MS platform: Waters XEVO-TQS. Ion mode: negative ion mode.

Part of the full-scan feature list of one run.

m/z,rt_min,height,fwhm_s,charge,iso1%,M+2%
210.881,4.32,5.9e6,32,-,-,-
294.873,4.32,5.8e6,21,-,-,-
211.073,4.32,5.2e6,24,-,-,-
223.557,4.32,5.1e6,24,-,-,-
294.681,4.32,4.4e6,24,-,-,-
303.964,4.32,4.4e6,42,-,-,-
224.005,4.32,4.2e6,24,-,-,-
212.225,4.32,3.8e6,42,-,-,-
211.329,4.32,3.6e6,45,-,-,-
312.414,4.32,3.4e6,18,-,-,-
303.516,4.32,3.4e6,37,-,-,-
294.489,4.32,3.0e6,42,-,-,-
203.198,4.32,2.9e6,40,-,-,-
210.497,4.32,2.9e6,45,-,-,-
449.661,4.32,2.7e6,24,-,-,-
314.270,4.32,2.5e6,18,-,-,-
217.539,4.32,2.3e6,32,-,-,-
123.299,4.32,2.2e6,50,-,-,-
207.360,4.32,2.1e6,47,-,-,-
310.429,4.32,2.0e6,16,-,-,-
313.054,4.32,2.0e6,108,-,-,-
206.335,4.32,1.6e6,18,-,-,-
212.289,4.37,7.2e6,45,-,-,-
312.606,4.37,6.0e6,18,-,-,-
200.958,4.37,5.4e6,45,-,-,-
201.150,4.37,5.3e6,40,-,-,-
200.637,4.37,5.2e6,40,-,-,-
201.278,4.37,5.1e6,21,-,-,-
223.685,4.37,4.4e6,24,-,-,-
312.350,4.37,4.4e6,21,-,-,-
221.828,4.37,4.3e6,32,-,-,-
294.937,4.37,4.1e6,21,-,-,-
312.158,4.37,4.0e6,18,-,-,-
294.617,4.37,4.0e6,21,-,-,-
312.862,4.37,3.9e6,18,-,-,-
208.064,4.37,3.8e6,50,-,-,-
312.222,4.37,3.7e6,18,-,-,-
296.986,4.37,3.7e6,24,-,-,-
221.444,4.37,3.6e6,18,-,-,-
314.654,4.37,3.6e6,34,-,-,-
223.813,4.37,3.6e6,26,-,-,-
294.361,4.37,3.5e6,21,-,-,-
221.764,4.37,3.1e6,18,-,-,-
294.745,4.37,3.1e6,21,-,-,-
292.953,4.37,2.8e6,24,-,-,-
225.605,4.37,2.8e6,13,-,-,-
296.538,4.37,2.8e6,18,-,-,-
314.718,4.37,2.5e6,16,-,-,-
298.522,4.37,2.5e6,40,-,-,-
217.923,4.37,2.4e6,45,-,-,-
314.206,4.37,2.4e6,16,-,-,-
225.669,4.37,2.4e6,13,-,-,-
292.377,4.37,2.3e6,21,-,-,-
294.233,4.37,2.2e6,21,-,-,-
225.733,4.37,2.2e6,16,-,-,-
226.053,4.37,2.1e6,13,-,-,-
301.275,4.37,2.1e6,18,-,-,-
292.249,4.37,1.9e6,11,-,-,-
174.901,4.37,1.8e6,32,-,-,-
117.281,4.41,6.1e6,16,-,-,-
201.214,4.41,5.4e6,45,-,-,-
204.287,4.41,4.5e6,42,-,-,-
221.700,4.41,3.9e6,18,-,-,-
221.636,4.41,3.7e6,21,-,-,-
126.244,4.41,3.5e6,50,-,-,-
296.666,4.41,3.4e6,16,-,-,-
221.572,4.41,3.3e6,18,-,-,-
221.892,4.41,3.3e6,24,-,-,-
301.787,4.41,2.9e6,21,-,-,-
225.797,4.41,2.5e6,16,-,-,-
61.643,4.41,2.5e6,21,-,-,-
293.081,4.41,2.1e6,16,-,-,-
116.448,4.45,7.7e6,29,-,-,-
223.749,4.45,5.2e6,26,-,-,-
312.542,4.45,4.6e6,21,-,-,-
223.877,4.45,4.5e6,24,-,-,-
125.348,4.45,4.4e6,47,-,-,-
223.621,4.45,4.1e6,26,-,-,-
301.659,4.45,3.6e6,21,-,-,-
200.509,4.45,3.2e6,37,-,-,-
314.782,4.45,3.2e6,18,-,-,-
314.334,4.45,2.9e6,18,-,-,-
312.990,4.45,2.8e6,21,-,-,-
225.477,4.45,2.8e6,11,-,-,-
301.595,4.45,2.7e6,16,-,-,-
292.761,4.45,2.6e6,24,-,-,-
294.297,4.45,2.5e6,18,-,-,-
301.339,4.45,2.3e6,40,-,-,-
225.861,4.45,2.1e6,18,-,-,-
146.987,4.45,2.1e6,21,-,-,-
225.925,4.45,2.1e6,18,-,-,-
297.178,4.45,2.0e6,18,-,-,-
146.859,4.45,1.8e6,21,-,-,-
312.670,4.50,4.6e6,18,-,-,-
62.155,4.50,3.3e6,21,-,-,-
61.899,4.50,3.2e6,21,-,-,-
61.771,4.50,3.2e6,21,-,-,-
314.398,4.50,3.0e6,13,-,-,-
61.963,4.50,2.8e6,21,-,-,-
284.374,4.50,2.7e6,21,-,-,-
292.441,4.50,2.7e6,21,-,-,-
295.065,4.50,2.5e6,18,-,-,-
221.956,4.50,2.4e6,24,-,-,-
365.035,4.59,2.7e6,18,-,-,-
141.610,4.63,8.0e6,11,-,-,-
223.429,4.63,8.0e6,13,-,-,-
59.338,4.63,6.4e6,45,-,-,-
462.528,4.63,2.5e6,13,-,-,-
574.803,4.67,8.0e6,11,-,-,-
574.931,4.67,7.9e6,11,-,-,-
574.611,4.67,7.8e6,11,-,-,-
426.809,4.67,7.7e6,13,-,-,-
575.059,4.67,7.4e6,11,-,-,-
657.119,4.67,6.9e6,11,-,-,-
344.806,4.67,6.4e6,11,-,-,-
344.742,4.67,5.9e6,11,-,-,-
344.678,4.67,5.9e6,11,-,-,-
345.126,4.67,5.9e6,16,-,-,-
427.001,4.67,5.8e6,13,-,-,-
508.744,4.67,5.3e6,11,-,-,-
508.552,4.67,5.1e6,11,-,-,-
344.998,4.67,4.8e6,13,-,-,-
492.678,4.67,4.6e6,11,-,-,-
427.193,4.67,4.1e6,11,-,-,-
427.065,4.67,3.9e6,16,-,-,-
574.995,4.72,6.4e6,11,-,-,-
365.099,4.72,2.7e6,21,-,-,-
178.614,4.76,5.0e6,58,-,-,-
201.150,4.76,4.8e6,87,-,-,-
123.683,4.81,7.2e6,66,-,-,-
123.619,4.81,6.9e6,40,-,-,-
178.934,4.81,6.6e6,29,-,-,-
179.062,4.81,6.0e6,71,-,-,-
179.126,4.81,5.9e6,50,-,-,-
123.427,4.81,5.8e6,26,-,-,-
125.604,4.81,5.7e6,58,-,-,-
125.540,4.81,5.7e6,58,-,-,-
178.870,4.81,5.6e6,58,-,-,-
125.476,4.81,4.6e6,84,-,-,-
298.906,4.81,4.2e6,37,-,-,-
478.147,4.81,3.3e6,79,-,-,-
150.509,4.81,2.5e6,11,-,-,-
127.973,4.81,2.1e6,16,-,-,-
217.859,4.81,1.9e6,16,-,-,-
125.860,4.85,6.5e6,76,-,-,-
204.223,4.85,6.3e6,105,-,-,-
126.052,4.85,6.2e6,87,-,-,-
114.336,4.85,5.6e6,82,-,-,-
179.254,4.85,5.5e6,53,-,-,-
207.680,4.85,5.4e6,50,-,-,-
207.488,4.85,4.3e6,34,-,-,-
207.616,4.85,3.9e6,37,-,-,-
449.853,4.85,3.4e6,71,-,-,-
150.957,4.85,3.2e6,61,-,-,-
310.493,4.85,2.1e6,82,-,-,-
212.993,4.89,7.2e6,108,-,-,-
212.545,4.89,7.1e6,82,-,-,-
214.338,4.89,7.0e6,42,-,-,-
215.106,4.89,6.7e6,61,-,-,-
214.466,4.89,6.6e6,84,-,-,-
203.262,4.89,5.3e6,121,-,-,-
178.742,4.89,5.1e6,58,-,-,-
213.121,4.89,5.1e6,42,-,-,-
124.195,4.89,4.7e6,90,-,-,-
200.958,4.89,4.7e6,66,-,-,-
150.829,4.89,3.9e6,37,-,-,-
207.552,4.89,3.7e6,97,-,-,-
450.366,4.89,3.6e6,121,-,-,-
212.225,4.89,3.5e6,11,-,-,-
283.798,4.89,2.8e6,69,-,-,-
298.842,4.89,2.5e6,29,-,-,-
294.233,4.89,2.4e6,61,-,-,-
298.522,4.89,2.2e6,26,-,-,-
339.493,4.89,1.8e6,32,-,-,-
178.678,4.94,6.0e6,50,-,-,-
255.566,4.94,5.0e6,34,-,-,-
200.509,4.94,3.8e6,71,-,-,-
294.745,4.94,3.5e6,124,-,-,-
283.862,4.94,3.4e6,32,-,-,-
450.430,4.94,3.2e6,126,-,-,-
477.891,4.94,2.6e6,95,-,-,-
178.486,4.94,2.4e6,29,-,-,-
450.622,4.94,2.4e6,45,-,-,-
299.098,4.94,2.2e6,45,-,-,-
292.377,4.94,2.1e6,16,-,-,-
123.555,4.98,7.1e6,63,-,-,-
212.417,4.98,6.6e6,32,-,-,-
125.668,4.98,6.5e6,84,-,-,-
178.806,4.98,6.4e6,61,-,-,-
123.363,4.98,5.2e6,18,-,-,-
207.872,4.98,5.2e6,24,-,-,-
450.173,4.98,4.2e6,53,-,-,-
294.553,4.98,4.1e6,121,-,-,-
208.128,4.98,3.9e6,40,-,-,-
450.494,4.98,3.6e6,45,-,-,-
208.064,4.98,3.4e6,47,-,-,-
150.573,4.98,3.2e6,40,-,-,-
284.502,4.98,3.1e6,26,-,-,-
125.348,4.98,3.0e6,74,-,-,-
283.926,4.98,2.9e6,105,-,-,-
284.246,4.98,2.6e6,58,-,-,-
297.178,4.98,2.3e6,97,-,-,-
292.249,4.98,2.2e6,40,-,-,-
212.609,5.03,8.0e6,82,-,-,-
213.057,5.03,7.0e6,55,-,-,-
178.998,5.03,6.7e6,71,-,-,-
283.542,5.03,6.4e6,116,-,-,-
126.180,5.03,4.6e6,76,-,-,-
178.550,5.03,3.5e6,84,-,-,-
126.244,5.03,3.4e6,105,-,-,-
339.365,5.03,3.3e6,71,-,-,-
301.659,5.03,3.3e6,116,-,-,-
303.195,5.03,3.2e6,92,-,-,-
283.990,5.03,3.0e6,87,-,-,-
294.873,5.03,3.0e6,140,-,-,-
127.909,5.03,2.9e6,66,-,-,-
301.787,5.03,2.9e6,79,-,-,-
128.101,5.03,2.8e6,45,-,-,-
301.467,5.03,2.3e6,24,-,-,-
303.131,5.03,2.2e6,34,-,-,-
127.845,5.03,2.0e6,21,-,-,-
212.481,5.07,6.0e6,82,-,-,-
255.630,5.07,4.6e6,26,-,-,-
303.516,5.07,4.2e6,69,-,-,-
125.412,5.07,4.1e6,32,-,-,-
283.606,5.07,4.1e6,40,-,-,-
325.537,5.07,2.6e6,119,-,-,-
284.182,5.07,2.6e6,124,-,-,-
151.213,5.07,2.3e6,37,-,-,-
284.438,5.07,2.2e6,87,-,-,-
296.538,5.07,2.1e6,16,-,-,-
301.915,5.07,2.0e6,29,-,-,-
256.398,5.11,5.4e6,11,-,-,-
303.579,5.11,3.6e6,69,-,-,-
301.531,5.11,2.9e6,37,-,-,-
298.714,5.11,2.4e6,34,-,-,-
256.334,5.11,2.4e6,148,-,-,-
293.017,5.11,2.3e6,148,-,-,-
256.462,5.11,2.2e6,45,-,-,-
314.398,5.11,2.0e6,34,-,-,-
127.588,5.11,1.9e6,32,-,-,-
450.686,5.11,1.8e6,50,-,-,-
451.070,5.11,1.8e6,29,-,-,-
146.731,5.11,1.7e6,40,-,-,-
254.670,5.16,6.9e6,87,-,-,-
124.131,5.16,6.4e6,97,-,-,-
212.353,5.16,5.6e6,66,-,-,-
216.322,5.16,4.4e6,42,-,-,-
150.893,5.16,4.0e6,50,-,-,-
312.350,5.16,4.0e6,32,-,-,-
303.900,5.16,3.8e6,24,-,-,-
303.387,5.16,3.6e6,47,-,-,-
207.424,5.16,3.5e6,42,-,-,-
200.573,5.16,3.4e6,90,-,-,-
312.670,5.16,2.9e6,42,-,-,-
301.595,5.16,2.4e6,42,-,-,-
301.275,5.16,2.4e6,34,-,-,-
205.183,5.16,1.6e6,45,-,-,-
217.731,5.16,1.6e6,29,-,-,-
218.243,5.16,1.6e6,16,-,-,-
216.386,5.20,6.3e6,45,-,-,-
201.086,5.20,4.7e6,61,-,-,-
312.862,5.20,3.1e6,97,-,-,-
201.342,5.20,2.6e6,34,-,-,-
128.037,5.20,2.4e6,63,-,-,-
256.270,5.20,2.2e6,42,-,-,-
303.708,5.25,6.8e6,29,-,-,-
217.347,5.25,6.3e6,63,-,-,-
282.646,5.25,5.8e6,124,-,-,-
126.116,5.25,5.3e6,103,-,-,-
325.217,5.25,5.2e6,45,-,-,-
208.000,5.25,4.2e6,55,-,-,-
339.301,5.25,4.1e6,16,-,-,-
303.323,5.25,3.5e6,84,-,-,-
151.149,5.25,3.4e6,74,-,-,-
147.115,5.25,3.1e6,32,-,-,-
314.910,5.25,2.5e6,55,-,-,-
255.758,5.25,2.3e6,55,-,-,-
301.723,5.25,2.3e6,45,-,-,-
312.990,5.25,2.2e6,21,-,-,-
225.861,5.25,2.0e6,34,-,-,-
324.897,5.29,5.4e6,76,-,-,-
310.941,5.29,5.4e6,95,-,-,-
207.744,5.29,5.0e6,55,-,-,-
151.085,5.29,4.1e6,16,-,-,-
224.005,5.29,3.0e6,13,-,-,-
223.685,5.29,2.9e6,79,-,-,-
305.308,5.29,2.5e6,37,-,-,-
314.847,5.29,2.1e6,76,-,-,-
95.000,5.29,1.9e6,13,-,-,-
201.406,5.29,1.9e6,34,-,-,-
256.142,5.29,1.8e6,29,-,-,-
213.249,5.29,1.8e6,34,-,-,-
312.926,5.33,5.7e6,13,-,-,-
311.198,5.33,5.2e6,32,-,-,-
201.278,5.33,3.9e6,84,-,-,-
312.094,5.33,3.3e6,45,-,-,-
303.964,5.33,3.2e6,45,-,-,-
223.621,5.33,3.1e6,97,-,-,-
223.941,5.33,2.8e6,21,-,-,-
449.725,5.33,2.8e6,84,-,-,-
174.773,5.33,2.6e6,13,-,-,-
223.429,5.33,2.2e6,26,-,-,-
338.597,5.33,2.0e6,45,-,-,-
325.985,5.33,1.9e6,29,-,-,-
314.334,5.33,1.7e6,53,-,-,-
200.637,5.38,3.8e6,24,-,-,-
450.045,5.38,3.7e6,58,-,-,-
477.955,5.38,3.3e6,16,-,-,-
312.414,5.38,3.0e6,66,-,-,-
312.286,5.38,3.0e6,134,-,-,-
256.078,5.38,2.7e6,90,-,-,-
449.789,5.38,2.6e6,97,-,-,-
314.206,5.38,2.5e6,47,-,-,-
301.339,5.38,2.5e6,55,-,-,-
314.782,5.38,2.5e6,55,-,-,-
150.637,5.38,2.4e6,95,-,-,-
221.828,5.38,2.3e6,69,-,-,-
221.252,5.38,2.0e6,32,-,-,-
200.894,5.42,5.9e6,84,-,-,-
123.491,5.42,5.4e6,84,-,-,-
213.185,5.42,3.5e6,79,-,-,-
478.339,5.42,2.5e6,145,-,-,-
175.157,5.42,2.1e6,21,-,-,-
478.659,5.42,1.8e6,16,-,-,-
94.872,5.42,1.7e6,16,-,-,-
450.302,5.46,4.3e6,71,-,-,-
312.158,5.46,3.0e6,69,-,-,-
297.114,5.46,2.9e6,55,-,-,-
296.282,5.46,2.2e6,16,-,-,-
179.190,5.51,5.7e6,63,-,-,-
164.914,5.51,5.1e6,29,-,-,-
450.237,5.51,3.7e6,61,-,-,-
223.557,5.51,3.6e6,82,-,-,-
215.234,5.51,2.7e6,58,-,-,-
282.582,5.51,2.7e6,84,-,-,-
120.802,5.51,2.5e6,45,-,-,-
301.403,5.51,2.3e6,50,-,-,-
296.474,5.51,2.2e6,161,-,-,-
165.170,5.55,4.6e6,26,-,-,-
294.489,5.55,4.2e6,34,-,-,-
283.734,5.55,4.0e6,18,-,-,-
450.109,5.55,3.7e6,116,-,-,-
164.529,5.55,3.6e6,13,-,-,-
221.764,5.55,3.6e6,45,-,-,-
303.259,5.55,3.5e6,76,-,-,-
303.451,5.55,3.3e6,69,-,-,-
450.558,5.55,2.9e6,134,-,-,-
223.365,5.55,2.6e6,71,-,-,-
477.827,5.55,2.5e6,24,-,-,-
296.410,5.55,2.0e6,45,-,-,-
207.296,5.55,1.9e6,55,-,-,-
164.978,5.60,5.3e6,50,-,-,-
165.106,5.60,4.4e6,32,-,-,-
164.658,5.60,4.2e6,45,-,-,-
204.287,5.60,3.9e6,82,-,-,-
312.542,5.60,2.9e6,82,-,-,-
121.122,5.60,2.7e6,18,-,-,-
292.377,5.60,2.3e6,119,-,-,-
175.093,5.60,2.2e6,71,-,-,-
210.817,5.64,7.7e6,8,-,-,-
207.808,5.64,6.9e6,18,-,-,-
115.296,5.64,6.7e6,158,-,-,-
205.311,5.64,6.7e6,126,-,-,-
211.073,5.64,6.1e6,16,-,-,-
210.881,5.64,6.0e6,11,-,-,-
211.265,5.64,4.2e6,21,-,-,-
164.722,5.64,4.1e6,26,-,-,-
449.917,5.64,3.7e6,113,-,-,-
294.617,5.64,3.5e6,84,-,-,-
210.689,5.64,3.1e6,16,-,-,-
225.925,5.64,2.0e6,24,-,-,-
222.020,5.64,1.7e6,40,-,-,-
314.462,5.68,2.6e6,76,-,-,-
127.845,5.68,2.2e6,87,-,-,-
121.186,5.68,1.9e6,37,-,-,-
165.362,5.68,1.5e6,18,-,-,-
310.749,5.73,5.3e6,53,-,-,-
215.170,5.73,4.8e6,45,-,-,-
284.310,5.73,3.2e6,82,-,-,-
294.361,5.73,3.1e6,21,-,-,-
295.065,5.73,3.1e6,121,-,-,-
150.765,5.73,2.8e6,40,-,-,-
292.441,5.73,2.8e6,111,-,-,-
217.731,5.73,2.2e6,18,-,-,-
293.081,5.73,2.1e6,55,-,-,-
478.595,5.73,1.7e6,21,-,-,-
311.262,5.77,4.5e6,26,-,-,-
205.247,5.77,4.2e6,166,-,-,-
324.641,5.77,4.1e6,76,-,-,-
310.557,5.77,4.1e6,82,-,-,-
164.850,5.77,4.0e6,61,-,-,-
294.681,5.77,4.0e6,119,-,-,-
147.179,5.77,3.1e6,32,-,-,-
312.606,5.77,2.8e6,98,-,-,-
151.277,5.77,2.4e6,111,-,-,-
295.129,5.77,2.3e6,18,-,-,-
255.950,5.77,2.1e6,61,-,-,-
478.083,5.77,2.0e6,105,-,-,-
256.206,5.77,2.0e6,111,-,-,-
